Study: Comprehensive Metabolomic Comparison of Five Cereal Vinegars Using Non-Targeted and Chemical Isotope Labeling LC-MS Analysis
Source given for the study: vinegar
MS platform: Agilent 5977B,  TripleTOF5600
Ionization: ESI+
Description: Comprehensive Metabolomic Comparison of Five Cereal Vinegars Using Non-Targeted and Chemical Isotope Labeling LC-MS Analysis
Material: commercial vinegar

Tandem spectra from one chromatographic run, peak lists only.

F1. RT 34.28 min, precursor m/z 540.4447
540.4506:9 523.4194:100 435.3899:4 327.2065:13 311.3053:10 285.2774:12 285.0403:5 284.2896:16 283.2621:6 283.0463:13 256.2660:9 256.2562:4 133.0842:8 89.0619:13

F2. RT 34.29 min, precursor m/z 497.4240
480.4033:100 133.0878:25 89.0615:12 85.1024:16 71.0887:18 57.0758:3

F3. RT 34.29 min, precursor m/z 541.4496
524.4239:79 523.2950:47 328.1868:100 311.2897:24 283.2666:46 257.2703:33 256.2679:33 133.0825:12 71.0881:35 70.0691:23

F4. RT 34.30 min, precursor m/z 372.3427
356.0777:28 356.0704:24 311.2983:11 282.0497:32 267.9932:82 267.0012:19 265.0175:14 251.9653:100 250.9716:41 249.9844:17 248.9925:14 129.0520:10 73.0476:23 55.0597:13

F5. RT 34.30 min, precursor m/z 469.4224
469.4258:100 241.2638:5 84.0835:13

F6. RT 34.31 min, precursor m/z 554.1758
371.1027:60 355.0683:100 341.0159:12 297.0779:23 281.0487:46 266.9983:53 265.0060:8 250.9649:13 225.0400:3 223.0664:51 207.0326:43 191.0035:9 147.0610:1 73.0492:7

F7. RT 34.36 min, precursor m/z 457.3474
161.1319:100

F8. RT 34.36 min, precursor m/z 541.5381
541.5348:100 379.2713:17 312.2928:5 285.2939:19 257.2595:32 256.2577:18 89.0610:5

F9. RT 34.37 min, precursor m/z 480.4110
480.4167:65 435.3720:100 223.0566:29 207.0199:14

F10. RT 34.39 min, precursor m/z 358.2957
341.0909:100 340.3520:93 218.0819:48 165.0717:46 152.0623:30 133.0561:14 91.0560:16 67.0579:7

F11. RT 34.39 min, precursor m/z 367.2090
367.2124:100 149.0202:21

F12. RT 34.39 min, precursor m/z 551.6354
551.6337:100 298.3463:5 162.0539:2

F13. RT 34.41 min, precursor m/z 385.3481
339.3496:100 322.3171:17 304.3128:22 220.2098:18 121.1030:7 97.0642:6 84.0887:11 83.0895:17 69.0713:10 57.0752:5 56.0632:7 55.0576:14

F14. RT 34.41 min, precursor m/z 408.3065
391.3629:34 391.3356:14 362.3488:11 362.3241:16 362.3112:41 250.1789:100 248.1649:34 221.1776:21 178.1218:8 178.1123:4 164.1044:15 94.0259:25 81.0201:12 71.0875:5

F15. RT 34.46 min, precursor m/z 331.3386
313.2802:51 98.9925:29 98.9826:100 80.9741:6 67.0620:18 57.0715:16

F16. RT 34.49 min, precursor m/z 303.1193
121.1055:35 107.0957:100

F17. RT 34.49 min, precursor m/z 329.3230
98.9848:100 80.9767:21

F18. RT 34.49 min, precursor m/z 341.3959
341.4006:100 247.0524:10 229.0376:86 228.1008:38 215.0138:23 181.0630:26 168.0550:21 165.0707:51 165.0620:29 152.0597:63 151.0568:23 139.1176:11 91.0542:15 77.0420:45

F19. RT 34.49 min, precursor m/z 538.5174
538.5178:100 521.1602:1 521.1489:2 505.1217:2 417.0440:3 417.0284:1 328.9735:2 309.2822:20 283.0500:7 283.0379:1 281.0445:4 274.2739:2 266.0227:1 256.2640:21

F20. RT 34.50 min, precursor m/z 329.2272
312.2980:7 222.0862:24 176.9908:16 98.9836:100 80.9757:5 69.0687:13

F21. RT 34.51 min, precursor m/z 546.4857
546.4883:100 529.3568:14 528.5093:4 528.4698:15 406.3225:35 403.2307:4 360.3133:13

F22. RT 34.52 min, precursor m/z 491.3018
491.2967:6 406.3308:100 406.3122:15 406.3037:10 360.3394:14 360.3229:43

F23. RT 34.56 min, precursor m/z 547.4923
547.4902:100 545.7169:1 530.3818:1 529.5098:1 529.4866:12 511.4605:1 407.3390:3 361.3286:2 323.1463:2 311.3028:1 305.1378:30 193.0122:14 177.1647:1 83.0826:1

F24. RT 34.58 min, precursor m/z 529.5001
529.4976:95 455.3182:3 397.2838:8 396.2594:3 312.2964:13 311.2896:4 284.2658:100 283.2609:67 259.1677:3 255.2236:11 227.1983:2 146.0770:5 57.0764:2 55.0608:1

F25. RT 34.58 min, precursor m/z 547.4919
547.4908:100 529.5041:2 529.4755:12 511.4595:2 407.3525:1 407.3259:3 406.3235:1 361.3384:2 305.1378:16 193.0118:12 165.0272:1 136.1185:1 131.0864:1 71.0846:1

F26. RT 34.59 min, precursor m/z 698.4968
681.5046:19 681.4796:72 681.4572:100 681.4341:27 681.4069:11 547.3766:10 425.3242:15 411.3069:8 406.3292:15 315.0896:19 281.0643:32 221.0889:8 207.0257:12 119.0863:44

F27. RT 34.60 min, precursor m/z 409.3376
409.3409:100 363.3535:7 363.3275:18 362.3261:25

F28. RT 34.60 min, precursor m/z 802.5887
802.5876:100 283.2609:39 269.2481:5

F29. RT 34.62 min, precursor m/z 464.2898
406.3391:100 377.3950:20 360.3166:5

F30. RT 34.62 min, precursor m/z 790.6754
407.3352:100 406.3587:3 406.3310:81 361.3283:33 360.3246:3

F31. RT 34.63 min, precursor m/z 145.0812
142.0591:41 129.0551:13 103.9502:35 103.0489:12 78.0384:15 72.0432:5 65.0434:5 62.9301:100 57.9370:35 55.0200:19

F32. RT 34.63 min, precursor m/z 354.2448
57.0726:100

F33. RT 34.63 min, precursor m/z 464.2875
406.3344:100 406.3103:28 360.3229:20 360.3125:24 171.1372:22 80.9519:11

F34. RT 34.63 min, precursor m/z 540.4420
540.4402:100 523.4218:47 507.1033:15 507.0818:10 330.9572:8 311.2970:90 311.2805:52 284.3010:43 283.2701:30 283.2606:18 256.2764:11 256.2644:47 256.2492:17 89.0618:17

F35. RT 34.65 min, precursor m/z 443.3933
425.3593:49 296.1141:41 184.8863:32 149.0201:65 147.1100:100 135.1120:14 60.0588:55

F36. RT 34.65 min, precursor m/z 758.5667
758.5656:100 741.5660:11 503.1251:16 503.0940:22 429.0942:22 415.0424:8 355.0696:19 341.0179:29 326.9600:10 283.2608:59 281.0532:56 269.2497:16 221.0854:13 147.0642:8

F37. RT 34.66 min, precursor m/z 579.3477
579.3488:100 463.3645:7 463.3068:7 449.2939:13

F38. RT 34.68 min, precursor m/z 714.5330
714.5429:46 697.5276:6 697.5117:17 697.4579:26 283.2624:100 269.2520:7 89.0631:1

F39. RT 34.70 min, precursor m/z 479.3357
479.3803:4 479.3481:56 479.3241:100 479.2748:17

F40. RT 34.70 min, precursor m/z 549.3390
549.3414:100 433.2854:3 419.2867:12

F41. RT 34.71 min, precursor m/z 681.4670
681.4693:100 608.4142:11 496.2988:2 496.2579:2 133.0693:10 119.0862:85 91.0558:5

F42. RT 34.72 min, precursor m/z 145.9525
129.0504:8 100.9545:21 91.0518:20 86.0634:16 78.0441:6 75.0244:12 72.0487:21 67.0424:9 60.9391:29 59.9316:100 57.9391:35 57.0402:11 56.0511:11 51.0298:10

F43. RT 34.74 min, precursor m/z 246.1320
246.1356:100 228.1310:29 228.1201:31 228.1072:8 201.0464:42 188.0776:10 138.0965:9 121.0677:6 102.0899:4 98.0993:6 91.0564:4 84.0829:18 77.0451:19 70.0694:16

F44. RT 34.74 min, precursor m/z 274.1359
274.1360:24 256.2652:17 230.2401:6 201.0441:100 183.0337:6 173.0509:13 171.0381:4 129.0697:8 128.0592:4 88.0774:6 77.0404:9 71.0888:3 70.0670:9 57.0723:7

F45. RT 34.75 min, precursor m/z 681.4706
119.0875:100 91.0524:3 77.0381:4

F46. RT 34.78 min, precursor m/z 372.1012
356.0658:30 355.1070:55 327.2210:17 282.0656:59 268.0002:100 266.9982:37 251.9684:61 250.9736:18 248.9926:10 207.0320:14 192.0025:13 112.0470:10 74.0530:8 73.0490:36

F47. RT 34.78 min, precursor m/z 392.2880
168.0412:3 150.0258:36 149.0242:100 121.0239:3 73.0433:6 65.0432:4

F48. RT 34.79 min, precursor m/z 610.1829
610.1837:54 489.0456:7 415.0405:8 400.9920:21 400.9730:10 355.0692:100 339.0360:7 326.9658:18 281.0535:35 266.9986:46 265.0180:8 221.0868:21 147.0655:6 73.0489:11

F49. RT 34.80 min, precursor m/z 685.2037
685.2006:100 430.0878:56 429.0873:18 356.0733:20 355.0736:14 342.0188:33 341.0170:27 282.0456:7 281.0474:9 267.0049:7 222.0840:8 221.0837:10 207.0340:7 147.0670:6

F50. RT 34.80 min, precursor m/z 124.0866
124.0829:100 83.0592:24 80.0467:55 78.0298:4 77.0418:4 68.0509:33 57.9365:18 54.0440:6 53.0397:16 51.0267:24

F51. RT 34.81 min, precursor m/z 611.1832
416.0241:13 415.0457:22 401.9947:26 356.0723:100 355.0670:86 282.0529:28 281.0503:26 268.0028:24 266.9987:26 222.0897:33 221.0847:35 148.0695:9 147.0646:16 73.0486:17

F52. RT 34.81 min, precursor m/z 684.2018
684.2020:100 489.0724:4 429.0852:71 400.9885:11 355.0693:38 341.0161:66 324.9893:5 281.0493:17 266.9992:18 223.0598:3 221.0839:22 207.0321:16 147.0651:10 73.0480:8

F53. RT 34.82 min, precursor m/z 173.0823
173.0840:100 158.0908:20 158.0858:18 129.0384:17 103.0331:62 90.9045:36 88.0231:8 88.0064:17 76.0249:83 71.0629:67 70.0577:11 69.0441:20 60.9985:18 55.0340:9

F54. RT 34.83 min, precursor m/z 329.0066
229.1051:3 176.9916:6 111.0090:4 98.9852:100

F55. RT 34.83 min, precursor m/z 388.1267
371.0920:11 355.0675:100 281.0474:42 266.9982:87 265.0304:4 265.0117:9 250.9625:48 248.9832:15 207.0128:4 178.9643:9 149.0487:4 133.0134:7 129.0481:7 73.0476:31

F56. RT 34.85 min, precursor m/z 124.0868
124.0851:100 107.0576:5 95.0586:20 94.0301:5 83.0596:26 80.0506:11 78.0384:14 77.0424:18 66.0396:4 57.9403:41

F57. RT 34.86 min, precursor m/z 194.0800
179.0788:6 150.0452:6 135.0433:100 121.0629:11 107.0502:85 93.0719:2 91.0516:2 87.0454:6 82.0666:3 80.0509:7 79.0559:9 77.0404:39 58.0720:9 58.0660:4

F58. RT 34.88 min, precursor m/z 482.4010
482.4035:100 441.3017:11 81.0713:2

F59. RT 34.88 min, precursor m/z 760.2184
505.0971:26 431.0832:24 429.0857:6 343.0266:26 341.0270:21 324.9989:31 283.0500:48 282.0565:38 282.0457:31 281.0497:100 221.0858:47 208.0394:37 207.0351:8 73.0481:7

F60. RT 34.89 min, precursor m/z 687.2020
687.2118:100 432.0921:46 431.0982:38 430.1010:16 358.0714:15 357.0779:8 355.0641:16 344.0135:23 342.0220:34 341.0279:26 281.0544:9 224.0779:8 208.0384:11 207.0230:14

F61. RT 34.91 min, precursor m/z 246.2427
228.2345:55 228.1271:100 201.0428:64 200.1287:14 200.1097:4 156.1100:13 156.0985:9 126.0830:11 121.0670:17 85.0686:9 84.0833:7 84.0780:11 77.0400:16 74.0630:4

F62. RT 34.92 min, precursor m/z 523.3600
523.5917:2 523.4896:15 523.4594:2 523.3582:100 523.3102:30

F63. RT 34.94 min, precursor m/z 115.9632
81.0764:6 74.9394:17 73.9307:6 70.0676:100 68.0511:10 57.9384:22 56.0561:4 55.0576:4

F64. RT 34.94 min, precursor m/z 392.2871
268.9933:7 150.0266:92 149.0242:100 122.0320:9 121.0216:7 71.0870:5

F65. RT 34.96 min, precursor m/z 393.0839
151.0349:36 150.0289:36 150.0242:100 149.0220:54

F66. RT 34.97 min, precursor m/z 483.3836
138.0858:85 69.0467:100

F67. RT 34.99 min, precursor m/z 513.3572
284.2655:100 283.2599:41 257.2627:52 256.2647:60

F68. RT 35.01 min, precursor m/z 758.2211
758.2156:100 503.1092:30 503.0853:11 429.1087:11 429.0760:18 415.0420:11 415.0223:14 355.0689:28 341.0281:9 341.0087:25 326.9655:13 281.0508:72 221.0837:34 147.0667:14

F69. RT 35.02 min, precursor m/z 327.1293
233.0384:29 229.0966:4 228.0970:18 215.0179:53 202.0751:3 168.0590:12 153.0705:14 152.0628:69 98.9840:100 80.9780:13 77.0421:14

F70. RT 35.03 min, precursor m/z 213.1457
211.0979:79 197.0964:93 196.0865:100 195.0839:13 194.0738:11 181.0798:9 179.0578:24 169.0716:8 168.0724:9 157.0738:7 155.0609:8 153.0378:8 142.0516:6 115.0487:9

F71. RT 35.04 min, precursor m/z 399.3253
315.1587:90 175.0193:100 57.0780:19

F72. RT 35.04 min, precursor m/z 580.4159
399.3257:100 209.1249:18

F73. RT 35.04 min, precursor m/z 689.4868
689.4841:100 356.0807:5 346.0173:5 345.0034:10 343.0206:25 177.1119:7

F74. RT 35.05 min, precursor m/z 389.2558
356.0749:100 282.0461:9 268.0209:9 268.0011:36 267.9925:19 267.0059:9 266.9960:12 266.0319:6 251.9767:31 248.9894:3 223.9375:13 134.0183:2 73.0565:5 73.0472:23

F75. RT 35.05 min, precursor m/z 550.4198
550.4169:100 298.3404:98

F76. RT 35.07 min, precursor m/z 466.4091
449.3923:100 406.3425:29 89.0603:4 71.0906:4 57.0769:4

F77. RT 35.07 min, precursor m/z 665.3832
665.3881:100 552.3422:2 533.4308:4 497.2712:6 496.2536:4 491.3348:6 491.3176:2 478.3676:2 463.3354:2

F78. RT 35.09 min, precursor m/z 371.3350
355.0727:28 355.0541:13 281.0536:24 268.9833:11 266.9974:100 265.0226:11 265.0091:12 250.9671:49 248.9902:26 222.9396:15 129.0543:19 111.0444:14 101.0619:14 73.0484:37

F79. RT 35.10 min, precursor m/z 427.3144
427.3169:100 315.1184:25 301.1333:19 273.9365:12 185.1166:5 174.0153:22 133.9914:9

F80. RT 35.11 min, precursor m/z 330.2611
98.9897:100 88.0782:38 70.0639:8

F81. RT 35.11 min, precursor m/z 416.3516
304.2352:48 287.2029:100 210.1827:23 175.0174:42 147.0748:6 133.0717:47 120.0867:22 119.0868:30

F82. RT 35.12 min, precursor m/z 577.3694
577.3634:100 447.3197:4 447.2973:6 419.2894:8 419.2677:2 349.1495:9

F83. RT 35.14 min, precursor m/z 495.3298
495.3257:100 437.1890:14 339.1710:76 323.1878:50 323.1707:75 294.1780:71 265.1543:11

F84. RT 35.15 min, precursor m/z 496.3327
324.1829:75 323.1837:100 224.1013:42 212.2323:20 89.0617:13

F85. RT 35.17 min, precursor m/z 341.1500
243.1266:21 235.0681:41 233.0440:31 229.0417:41 215.0232:30 166.0778:9 165.0631:87 152.0629:100 91.0573:19 91.0489:26

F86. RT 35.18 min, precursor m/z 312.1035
176.0655:76 99.0418:100 73.0326:37

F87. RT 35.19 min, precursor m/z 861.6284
861.6227:100 283.2598:16

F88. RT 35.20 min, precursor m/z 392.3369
151.0992:4 150.0290:30 150.0196:7 149.0214:100 113.1335:8 93.0387:3 73.0297:11

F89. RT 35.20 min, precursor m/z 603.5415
603.5506:100 603.4886:23 603.4440:41 603.4053:18 603.3793:5

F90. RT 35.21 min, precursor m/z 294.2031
201.0390:99 92.0611:22 92.0537:67 91.0553:100

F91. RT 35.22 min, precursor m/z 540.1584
328.9564:8 311.3022:100 285.0426:12 284.2943:58 283.2695:30 283.2557:48 274.2727:10 256.2620:82
